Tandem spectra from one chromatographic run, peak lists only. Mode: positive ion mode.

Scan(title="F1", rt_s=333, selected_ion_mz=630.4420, mz_values=np.array([81.023,115.069,117.086,157.099,175.130,185.114,186.121,214.134,215.143,244.166,273.190,379.334,425.342,439.356,443.354,563.372,627.435,628.449]), intensity_values=np.array([191,164,513,231,494,267,1000,145,511,550,548,231,475,143,382,191,477,225]))

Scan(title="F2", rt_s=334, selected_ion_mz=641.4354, mz_values=np.array([97.060,101.088,108.084,115.067,117.085,166.124,175.132,195.140,233.176,325.201,337.102,465.385,620.454,638.425,638.498,638.904,639.428,641.438]), intensity_values=np.array([47,40,62,44,181,39,72,44,93,229,178,58,51,72,51,54,141,1000]))

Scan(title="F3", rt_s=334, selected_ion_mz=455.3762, mz_values=np.array([83.085,131.082,149.057,152.149,171.103,191.180,203.179,239.236,324.285,325.290,393.344,395.321,435.321,437.345,438.347,439.321,441.348,453.341]), intensity_values=np.array([228,190,224,211,172,547,207,207,168,263,207,203,827,405,164,228,181,1000]))

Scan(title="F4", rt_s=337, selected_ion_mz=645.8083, mz_values=np.array([87.037,99.077,108.081,115.070,117.086,118.090,137.104,157.119,166.125,175.129,195.147,204.151,233.176,234.178,291.218,337.105,643.365,643.478]), intensity_values=np.array([310,121,278,463,790,182,391,155,331,907,147,155,291,119,191,525,312,1000]))

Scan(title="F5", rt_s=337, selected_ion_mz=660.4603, mz_values=np.array([99.076,108.079,117.087,186.122,233.172,247.830,325.215,380.754,409.266,438.305,467.807,496.324,505.341,657.405,657.441,657.488,657.768,658.494]), intensity_values=np.array([290,248,479,279,369,414,231,303,321,307,404,224,262,314,283,828,221,1000]))

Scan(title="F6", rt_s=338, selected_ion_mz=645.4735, mz_values=np.array([87.039,99.074,108.081,115.071,117.086,137.103,157.118,166.124,175.130,195.141,204.151,233.173,251.181,291.216,337.105,642.467,643.472,643.593]), intensity_values=np.array([124,300,663,321,1000,290,118,238,757,112,133,644,104,126,301,159,602,147]))

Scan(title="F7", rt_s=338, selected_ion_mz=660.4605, mz_values=np.array([81.024,117.088,157.099,175.132,186.120,233.172,244.167,248.165,273.186,286.857,305.869,447.294,467.303,467.808,657.443,657.491,658.456,658.497]), intensity_values=np.array([323,580,444,532,417,429,444,311,356,326,372,589,365,432,776,1000,347,492]))

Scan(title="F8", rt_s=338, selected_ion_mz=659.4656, mz_values=np.array([81.025,99.074,115.071,117.085,157.101,175.131,186.122,215.142,228.813,233.172,247.828,273.189,389.252,438.288,496.334,505.335,621.420,657.487]), intensity_values=np.array([327,239,266,588,313,325,1000,767,232,238,424,264,349,415,279,233,261,956]))

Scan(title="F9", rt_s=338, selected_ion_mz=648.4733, mz_values=np.array([87.038,99.076,101.091,108.081,115.071,117.086,137.103,157.118,166.123,175.130,176.132,195.147,233.172,262.197,273.196,291.213,337.104,338.112]), intensity_values=np.array([90,72,59,266,97,410,286,111,131,404,55,89,198,56,45,79,1000,106]))

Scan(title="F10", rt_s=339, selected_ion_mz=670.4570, mz_values=np.array([108.081,175.131,351.291,365.136,366.140,425.357,666.794,667.387,667.452,667.514,667.786,667.971,668.127,668.381,668.460,668.505,668.794,670.454]), intensity_values=np.array([64,56,44,61,52,47,50,84,473,140,569,86,314,44,176,82,116,1000]))

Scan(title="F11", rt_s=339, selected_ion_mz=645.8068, mz_values=np.array([87.038,99.073,101.089,108.082,115.071,117.086,118.089,137.102,157.118,166.124,175.130,195.148,204.152,233.172,291.216,337.104,643.442,643.475]), intensity_values=np.array([155,116,100,556,125,1000,171,255,191,385,603,141,139,303,183,410,290,411]))

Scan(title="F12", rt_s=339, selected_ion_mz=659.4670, mz_values=np.array([99.075,115.069,117.086,157.102,175.130,177.115,186.120,215.142,244.164,273.187,383.210,389.251,401.210,409.266,438.291,447.289,563.378,657.486]), intensity_values=np.array([365,242,332,302,268,239,1000,648,219,314,244,363,230,217,235,557,235,876]))

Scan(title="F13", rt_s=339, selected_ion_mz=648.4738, mz_values=np.array([87.038,101.090,108.081,115.070,117.086,137.102,157.121,166.124,175.130,195.146,204.150,233.173,273.195,291.215,337.103,338.107,645.437,645.486]), intensity_values=np.array([134,87,399,238,679,394,187,225,651,140,232,351,70,105,1000,136,89,93]))

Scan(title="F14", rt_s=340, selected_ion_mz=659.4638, mz_values=np.array([117.086,157.099,175.131,186.120,215.144,233.174,244.166,247.831,273.187,302.201,409.266,438.283,447.289,467.307,505.334,563.378,657.491,659.456]), intensity_values=np.array([708,664,411,1000,944,436,563,296,265,322,286,457,482,278,541,340,693,309]))

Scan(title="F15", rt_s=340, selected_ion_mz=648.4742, mz_values=np.array([87.037,99.075,108.080,115.069,117.086,137.103,157.117,166.124,175.129,195.147,204.152,224.165,233.172,262.196,291.216,337.104,338.108,425.317]), intensity_values=np.array([135,114,407,128,461,219,109,179,363,85,87,64,225,65,84,1000,104,71]))

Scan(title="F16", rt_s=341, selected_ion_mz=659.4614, mz_values=np.array([81.025,99.075,115.070,117.086,157.104,175.128,185.112,186.121,215.144,244.165,302.206,380.247,389.248,438.285,467.306,545.367,563.373,657.491]), intensity_values=np.array([294,204,262,273,273,273,371,548,416,231,215,250,246,306,209,212,226,1000]))

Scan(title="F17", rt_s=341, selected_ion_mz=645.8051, mz_values=np.array([87.038,99.075,108.082,115.072,117.085,118.091,137.101,166.126,175.129,176.134,204.149,233.175,234.174,262.198,291.216,337.104,483.351,643.449]), intensity_values=np.array([440,475,752,242,997,146,672,202,958,178,182,603,166,230,205,1000,141,446]))

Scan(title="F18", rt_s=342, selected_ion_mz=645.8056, mz_values=np.array([87.036,99.074,101.092,108.081,115.070,117.085,137.103,157.118,166.125,175.129,195.146,215.164,233.171,291.215,337.106,349.260,643.439,643.467]), intensity_values=np.array([225,180,162,694,310,1000,374,234,183,689,146,124,538,235,427,127,326,277]))

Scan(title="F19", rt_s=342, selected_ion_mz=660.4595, mz_values=np.array([81.025,115.070,117.086,175.130,185.114,186.121,214.135,215.142,267.177,389.250,409.270,409.766,467.305,525.354,621.416,657.488,658.456,658.490]), intensity_values=np.array([249,282,336,183,229,251,210,196,209,226,226,233,220,202,189,1000,257,457]))

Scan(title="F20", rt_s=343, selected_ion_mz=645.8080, mz_values=np.array([87.038,99.074,101.090,108.079,115.070,117.086,137.101,157.119,166.124,175.130,195.146,204.151,233.173,291.213,309.224,337.103,643.443,643.479]), intensity_values=np.array([130,195,159,334,316,1000,287,242,374,709,104,119,364,194,92,496,146,192]))

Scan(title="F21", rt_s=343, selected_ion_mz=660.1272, mz_values=np.array([99.075,117.084,185.112,186.119,215.147,247.830,380.251,380.748,387.231,389.247,409.267,438.286,438.790,447.290,467.306,496.331,657.488,658.492]), intensity_values=np.array([485,523,382,512,336,518,344,355,355,385,946,360,469,420,396,469,1000,678]))

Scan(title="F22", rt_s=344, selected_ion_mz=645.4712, mz_values=np.array([87.038,99.076,108.081,115.070,117.085,137.103,157.118,166.125,175.131,176.130,215.161,224.169,233.173,291.213,337.105,483.357,643.441,643.468]), intensity_values=np.array([228,174,586,219,1000,477,170,454,904,170,132,124,652,191,241,129,182,215]))

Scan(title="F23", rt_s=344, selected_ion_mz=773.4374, mz_values=np.array([87.039,115.072,175.130,305.870,337.106,338.102,365.123,380.250,409.267,459.322,460.326,461.330,505.344,563.382,769.533,770.510,770.549,771.545]), intensity_values=np.array([35,37,55,39,306,98,38,60,39,1000,360,51,57,34,81,42,37,134]))

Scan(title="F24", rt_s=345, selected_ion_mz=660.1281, mz_values=np.array([117.084,175.130,244.162,247.827,248.162,267.175,305.869,380.249,389.248,409.266,438.287,467.305,467.817,496.331,525.350,621.414,657.491,658.491]), intensity_values=np.array([402,306,293,598,255,322,285,302,306,369,378,450,239,337,427,241,1000,344]))

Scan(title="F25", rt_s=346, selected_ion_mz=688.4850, mz_values=np.array([115.070,117.085,157.117,173.078,175.131,186.121,215.144,244.164,273.191,331.230,389.262,447.296,505.338,621.414,679.460,680.461,685.459,686.457]), intensity_values=np.array([267,533,227,200,803,1000,937,512,294,318,206,206,376,348,221,206,709,306]))

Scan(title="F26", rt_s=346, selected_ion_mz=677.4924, mz_values=np.array([108.082,115.069,117.083,118.090,137.105,166.126,175.130,204.155,233.171,262.193,291.211,337.103,338.106,365.136,366.138,367.273,675.481,677.501]), intensity_values=np.array([68,79,201,43,71,119,288,72,109,103,58,646,123,1000,227,55,83,51]))

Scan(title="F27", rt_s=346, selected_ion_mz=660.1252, mz_values=np.array([117.088,186.122,247.829,248.167,267.178,273.186,351.224,380.246,389.245,409.264,438.290,438.789,447.285,467.305,496.328,525.334,657.491,658.497]), intensity_values=np.array([485,293,513,238,302,293,263,231,313,660,249,345,263,515,331,363,1000,399]))

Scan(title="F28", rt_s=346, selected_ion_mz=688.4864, mz_values=np.array([81.024,117.085,157.116,175.129,186.121,215.144,233.172,244.165,273.188,302.202,389.255,447.287,505.336,621.410,622.425,685.481,686.447,686.487]), intensity_values=np.array([252,840,440,779,913,1000,476,933,431,445,558,344,316,398,291,490,440,269]))

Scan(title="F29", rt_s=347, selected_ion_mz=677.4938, mz_values=np.array([87.039,99.075,108.080,115.070,117.088,137.102,157.122,166.125,175.129,204.151,233.172,262.190,291.216,337.103,338.107,365.136,366.143,675.469]), intensity_values=np.array([62,81,225,90,242,215,94,157,293,130,252,106,102,589,108,1000,106,99]))

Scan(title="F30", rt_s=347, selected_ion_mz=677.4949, mz_values=np.array([99.076,108.082,115.068,117.085,137.104,157.116,166.125,175.130,204.151,233.174,262.194,291.216,337.102,338.110,365.135,366.138,675.465,677.490]), intensity_values=np.array([58,135,78,216,140,93,76,402,143,224,95,86,428,78,1000,217,81,57]))

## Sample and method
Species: Homo sapiens
Instrument: maXis
Run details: clinical group: healthy; material: skin
Title: DrugMetabolism
